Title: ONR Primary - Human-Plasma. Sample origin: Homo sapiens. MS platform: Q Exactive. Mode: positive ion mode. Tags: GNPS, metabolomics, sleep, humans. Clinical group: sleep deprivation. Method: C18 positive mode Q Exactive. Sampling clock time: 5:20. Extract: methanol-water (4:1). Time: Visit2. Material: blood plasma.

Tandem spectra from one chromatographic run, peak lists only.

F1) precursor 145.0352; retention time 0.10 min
84.9597 | 24
97.0075 | 10
102.9701 | 6
120.9803 | 3
121.9660 | 4
122.0191 | 100

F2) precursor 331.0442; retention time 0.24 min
56.9652 | 37
80.9479 | 92
82.9450 | 64
140.0681 | 41
191.0403 | 32
225.0545 | 44
243.0654 | 60
269.0440 | 36
287.0547 | 100
331.0472 | 45

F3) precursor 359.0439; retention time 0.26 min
62.9821 | 9
132.0031 | 10
199.9904 | 19
204.0243 | 15
255.0324 | 9
257.0482 | 9
269.0481 | 55
287.0585 | 19
301.0378 | 14
359.0436 | 100

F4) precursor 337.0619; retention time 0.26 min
132.0031 | 19
138.0524 | 8
146.0187 | 7
175.0452 | 10
203.0765 | 16
204.0242 | 31
217.0560 | 7
247.0664 | 7
279.0559 | 18
337.0614 | 100

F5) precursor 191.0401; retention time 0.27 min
58.0655 | 1
62.9820 | 5
80.9479 | 1
173.0296 | 23
174.0137 | 1
191.0401 | 100

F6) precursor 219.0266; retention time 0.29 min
62.9821 | 7
80.9479 | 4
82.9450 | 100
90.9766 | 27
98.9754 | 12
116.9859 | 10
134.9970 | 7
159.0505 | 42
162.0500 | 5
177.0610 | 33

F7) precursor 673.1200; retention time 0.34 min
132.0029 | 5
199.9911 | 7
203.0759 | 4
204.0239 | 11
247.0664 | 4
279.0558 | 5
315.0792 | 64
337.0617 | 100
338.0656 | 5
381.0254 | 35

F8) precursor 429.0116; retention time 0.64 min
94.9407 | 6
136.0610 | 8
224.8311 | 8
225.0542 | 13
243.0660 | 10
287.0532 | 44
305.0629 | 24
331.0443 | 100

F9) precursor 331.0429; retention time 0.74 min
56.9652 | 44
164.0226 | 18
199.0750 | 30
225.0547 | 67
243.0649 | 82
261.0745 | 15
269.0439 | 37
287.0546 | 100
305.0650 | 37
331.0467 | 71

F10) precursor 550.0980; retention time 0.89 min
73.0894 | 3
146.0599 | 12
152.1943 | 3
188.0703 | 100
204.8007 | 4
205.0962 | 26
302.0187 | 4
470.3649 | 4

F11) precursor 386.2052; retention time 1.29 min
74.0969 | 5
140.0683 | 100
182.0574 | 20
210.0531 | 43
242.0285 | 5
267.0441 | 4
269.1249 | 35
303.1788 | 5
309.2156 | 5
361.4327 | 5

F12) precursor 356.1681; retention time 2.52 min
51.7232 | 2
80.7908 | 2
81.5924 | 2
111.7569 | 2
138.7543 | 2
162.2503 | 2
356.1697 | 100

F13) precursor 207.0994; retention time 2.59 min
82.0311 | 4
84.9598 | 100
102.9702 | 24
120.9810 | 8
125.9864 | 11
143.9969 | 36
149.0599 | 5
207.0990 | 81

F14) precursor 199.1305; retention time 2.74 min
74.0966 | 89
91.0541 | 33
100.0755 | 13
125.0020 | 5
199.1304 | 100

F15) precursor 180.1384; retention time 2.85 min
56.9652 | 48
97.9913 | 25
116.0020 | 23
116.9721 | 13
134.0124 | 18
135.0079 | 4
140.0683 | 7
165.0696 | 3
166.0775 | 13
180.1381 | 100

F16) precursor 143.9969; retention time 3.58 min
56.9652 | 2
60.9581 | 5
79.0180 | 14
84.9598 | 100
88.0232 | 9
97.0076 | 18
102.9701 | 26
120.0236 | 41
120.9808 | 12
122.0192 | 74

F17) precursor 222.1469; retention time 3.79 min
62.9898 | 5
91.0545 | 6
123.0528 | 5
204.1740 | 7
222.1468 | 100

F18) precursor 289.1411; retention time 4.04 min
56.9810 | 5
90.9767 | 53
160.0218 | 23
213.0478 | 12
220.9353 | 12
242.9081 | 6
271.1599 | 5
289.1402 | 100

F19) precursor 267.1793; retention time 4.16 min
83.0216 | 20
85.0488 | 2
95.9693 | 2
109.9600 | 2
207.1469 | 21
220.9061 | 2
225.1122 | 5
267.1789 | 100

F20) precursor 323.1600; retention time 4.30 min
116.1219 | 6
282.1363 | 25
300.1471 | 100
318.1584 | 24

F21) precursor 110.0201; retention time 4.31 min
55.0547 | 3
67.0545 | 24
72.9371 | 2
77.9988 | 4
79.0545 | 2
81.0698 | 5
87.0041 | 100
93.0443 | 3
96.0093 | 12

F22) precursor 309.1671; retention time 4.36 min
51.0533 | 7
302.8932 | 10
306.0119 | 9
309.1699 | 100

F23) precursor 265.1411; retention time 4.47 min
73.9280 | 6
265.1415 | 100

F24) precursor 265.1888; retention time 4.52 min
181.9157 | 9
200.8946 | 8
248.1999 | 12
265.1888 | 100

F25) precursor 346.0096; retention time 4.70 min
53.0681 | 5
70.0656 | 10
72.9372 | 11
80.9481 | 8
112.0994 | 100
132.9460 | 8
174.0086 | 8
289.3198 | 9
302.0211 | 15
316.1576 | 8

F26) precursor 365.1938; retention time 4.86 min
60.2733 | 7
69.0451 | 33
82.6506 | 7
116.4040 | 7
116.4753 | 7
136.4920 | 8
144.5341 | 7
186.3655 | 8
229.4301 | 8
365.1931 | 100

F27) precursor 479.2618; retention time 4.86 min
50.5766 | 6
57.8510 | 5
64.7496 | 6
203.7494 | 8
340.0454 | 7
438.3018 | 11
479.2589 | 100

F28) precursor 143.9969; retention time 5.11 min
62.9294 | 17
79.0180 | 59
84.9598 | 85
88.0232 | 39
97.0076 | 12
102.9703 | 23
120.0236 | 24
120.9809 | 13
121.9661 | 100
122.0191 | 80

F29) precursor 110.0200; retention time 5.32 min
67.0546 | 6
72.9374 | 4
77.9988 | 7
87.0041 | 100
90.9479 | 2
96.0093 | 12

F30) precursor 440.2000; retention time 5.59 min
215.2461 | 17
350.8222 | 18
440.2027 | 100

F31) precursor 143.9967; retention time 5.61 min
56.9652 | 18
62.9294 | 18
79.0180 | 94
84.9598 | 100
88.0232 | 82
97.0077 | 18
102.9703 | 25
120.0237 | 18
121.9661 | 89
122.0191 | 80

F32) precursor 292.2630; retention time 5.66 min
53.9183 | 2
54.9522 | 3
132.0654 | 23
160.0606 | 37
292.2626 | 100

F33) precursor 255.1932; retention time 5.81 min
84.9598 | 9
195.1379 | 10
214.9682 | 6
232.9269 | 22
255.1925 | 100

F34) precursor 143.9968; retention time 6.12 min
56.9653 | 19
62.9294 | 16
70.0129 | 10
79.0180 | 100
84.9598 | 56
88.0232 | 84
102.9704 | 19
120.9650 | 9
121.9661 | 82
122.0190 | 38

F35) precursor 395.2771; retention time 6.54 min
155.0792 | 5
329.2458 | 7
382.4557 | 5
395.2778 | 100

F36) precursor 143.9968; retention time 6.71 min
56.9652 | 12
62.9294 | 21
70.0129 | 11
79.0180 | 85
84.9598 | 35
88.0232 | 54
103.9555 | 11
120.9648 | 11
121.9661 | 100
122.0192 | 18

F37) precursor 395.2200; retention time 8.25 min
116.9720 | 33
158.9952 | 38
173.0108 | 61
174.9899 | 68
177.0056 | 44
189.0057 | 85
313.1662 | 37
330.1814 | 28
331.1783 | 100
349.1888 | 50

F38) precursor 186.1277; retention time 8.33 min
65.9822 | 2
75.9869 | 2
88.0216 | 14
120.9650 | 3
122.9643 | 9
186.1277 | 100

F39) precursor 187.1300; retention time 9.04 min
83.0858 | 14
88.0218 | 77
122.9645 | 100
145.9804 | 17
154.9545 | 8
155.0094 | 6

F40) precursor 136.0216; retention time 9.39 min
73.0283 | 2
94.9852 | 3
107.0856 | 3
109.0763 | 4
121.0884 | 5
133.1599 | 3
136.0216 | 100

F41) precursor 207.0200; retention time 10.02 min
115.9640 | 100
116.9719 | 5
133.9746 | 36
156.9906 | 4
165.9908 | 6
184.0009 | 12

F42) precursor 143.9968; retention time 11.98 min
56.9652 | 12
62.9294 | 13
79.0180 | 67
84.9598 | 100
88.0232 | 49
102.9702 | 23
120.9650 | 22
120.9806 | 12
121.9661 | 71
122.0192 | 32

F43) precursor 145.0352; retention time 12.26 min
62.9295 | 9
84.9598 | 21
97.0075 | 9
102.9701 | 5
103.9554 | 4
120.9808 | 2
121.9662 | 38
122.0192 | 100
145.0354 | 2
